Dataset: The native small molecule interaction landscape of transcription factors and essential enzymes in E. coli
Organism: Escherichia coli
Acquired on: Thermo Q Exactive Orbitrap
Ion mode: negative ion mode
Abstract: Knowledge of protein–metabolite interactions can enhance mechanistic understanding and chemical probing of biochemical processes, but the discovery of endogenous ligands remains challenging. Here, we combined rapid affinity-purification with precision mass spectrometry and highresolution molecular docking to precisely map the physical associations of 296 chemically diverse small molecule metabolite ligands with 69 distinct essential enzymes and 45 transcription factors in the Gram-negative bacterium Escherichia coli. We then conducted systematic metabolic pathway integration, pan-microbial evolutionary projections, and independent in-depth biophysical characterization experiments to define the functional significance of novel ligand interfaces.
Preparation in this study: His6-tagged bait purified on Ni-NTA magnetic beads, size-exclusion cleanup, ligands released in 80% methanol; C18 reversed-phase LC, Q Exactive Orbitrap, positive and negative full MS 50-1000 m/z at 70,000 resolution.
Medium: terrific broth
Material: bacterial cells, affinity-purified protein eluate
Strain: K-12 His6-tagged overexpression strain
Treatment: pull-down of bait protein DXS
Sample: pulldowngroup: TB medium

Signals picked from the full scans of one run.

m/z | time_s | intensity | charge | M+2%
159.102 | 472 | 4.0e4 | - | -
155.946 | 472 | 3.9e4 | - | -
303.236 | 472 | 3.9e4 | - | -
241.056 | 474 | 7.1e4 | - | -
319.140 | 474 | 4.2e4 | - | -
163.112 | 478 | 1.1e5 | - | -
235.133 | 481 | 5.9e4 | - | -
493.425 | 481 | 4.7e4 | - | -
283.058 | 482 | 4.5e4 | - | -
481.425 | 483 | 1.0e5 | - | -
125.899 | 483 | 1.0e5 | - | -
369.301 | 483 | 8.2e4 | - | -
317.037 | 483 | 8.2e4 | - | -
244.997 | 483 | 8.1e4 | - | -
389.076 | 483 | 8.0e4 | - | -
226.072 | 483 | 5.0e4 | - | -
301.093 | 483 | 4.8e4 | - | -
202.071 | 483 | 4.7e4 | - | -
110.974 | 483 | 4.2e4 | - | -
449.043 | 484 | 4.3e4 | - | -
145.086 | 484 | 4.0e4 | - | -
122.023 | 486 | 8.7e4 | - | -
232.924 | 486 | 5.8e4 | - | -
167.033 | 487 | 4.6e4 | - | -
309.170 | 487 | 4.0e4 | - | -
540.270 | 488 | 8.4e4 | - | -
397.186 | 489 | 4.6e4 | - | -
551.467 | 490 | 7.1e4 | - | -
220.178 | 490 | 5.9e4 | - | -
172.060 | 490 | 4.7e4 | - | -
220.146 | 492 | 1.1e5 | - | -
399.202 | 492 | 6.2e4 | - | -
397.223 | 492 | 5.7e4 | - | -
299.258 | 492 | 5.3e4 | - | -
327.108 | 492 | 5.0e4 | - | -
341.124 | 492 | 4.8e4 | - | -
401.181 | 493 | 6.1e4 | - | -
353.160 | 493 | 5.6e4 | - | -
136.990 | 493 | 5.0e4 | - | -
154.050 | 493 | 4.6e4 | - | -
373.045 | 494 | 1.2e5 | - | -
185.100 | 494 | 6.0e4 | - | -
170.118 | 494 | 4.5e4 | - | -
210.076 | 495 | 5.6e4 | - | -
107.024 | 495 | 5.3e4 | - | -
197.117 | 497 | 5.6e4 | - | -
275.204 | 499 | 7.1e4 | - | -
355.140 | 499 | 6.7e4 | - | -
450.222 | 499 | 6.5e4 | - | -
131.070 | 499 | 6.3e4 | - | -
470.279 | 499 | 5.6e4 | - | -
201.039 | 499 | 5.2e4 | - | -
325.129 | 499 | 4.8e4 | - | -
215.128 | 500 | 6.1e4 | - | -
469.316 | 501 | 1.1e5 | - | -
403.234 | 501 | 8.0e4 | - | -
255.160 | 501 | 6.6e4 | - | -
332.287 | 502 | 1.2e5 | - | -
523.473 | 502 | 1.2e5 | - | -
341.251 | 502 | 9.4e4 | - | -
344.270 | 502 | 6.1e4 | - | -
125.899 | 503 | 9.7e4 | - | -
371.207 | 504 | 8.2e4 | - | -
359.207 | 504 | 7.3e4 | - | -
285.171 | 504 | 7.2e4 | - | -
141.091 | 504 | 7.2e4 | - | -
138.055 | 504 | 6.8e4 | - | -
355.340 | 506 | 1.0e5 | - | -
191.107 | 506 | 1.0e5 | - | -
151.075 | 506 | 9.5e4 | - | -
369.155 | 506 | 8.5e4 | - | -
325.256 | 506 | 8.4e4 | - | -
271.154 | 506 | 7.3e4 | - | -
389.181 | 507 | 9.2e4 | - | -
333.155 | 507 | 8.3e4 | - | -
339.290 | 507 | 7.9e4 | - | -
311.223 | 507 | 7.5e4 | - | -
387.166 | 507 | 7.3e4 | - | -
407.229 | 507 | 5.9e4 | - | -
246.106 | 508 | 7.2e4 | - | -
165.054 | 508 | 6.9e4 | - | -
167.034 | 508 | 5.8e4 | - | -
302.985 | 513 | 1.2e5 | - | -
396.392 | 513 | 1.0e5 | - | -
457.257 | 514 | 1.2e5 | - | -
301.093 | 514 | 1.2e5 | - | -
170.995 | 514 | 1.1e5 | - | -
303.108 | 514 | 1.1e5 | - | -
371.065 | 514 | 1.0e5 | - | -
311.113 | 514 | 1.0e5 | - | -
328.276 | 514 | 9.9e4 | - | -
369.192 | 514 | 9.7e4 | - | -
341.123 | 514 | 9.2e4 | - | -
244.118 | 514 | 8.7e4 | - | -
247.009 | 514 | 8.3e4 | - | -
195.102 | 514 | 8.1e4 | - | -
429.212 | 514 | 7.8e4 | - | -
189.076 | 514 | 7.5e4 | - | -
237.113 | 515 | 7.2e4 | - | -
315.181 | 516 | 8.6e4 | - | -
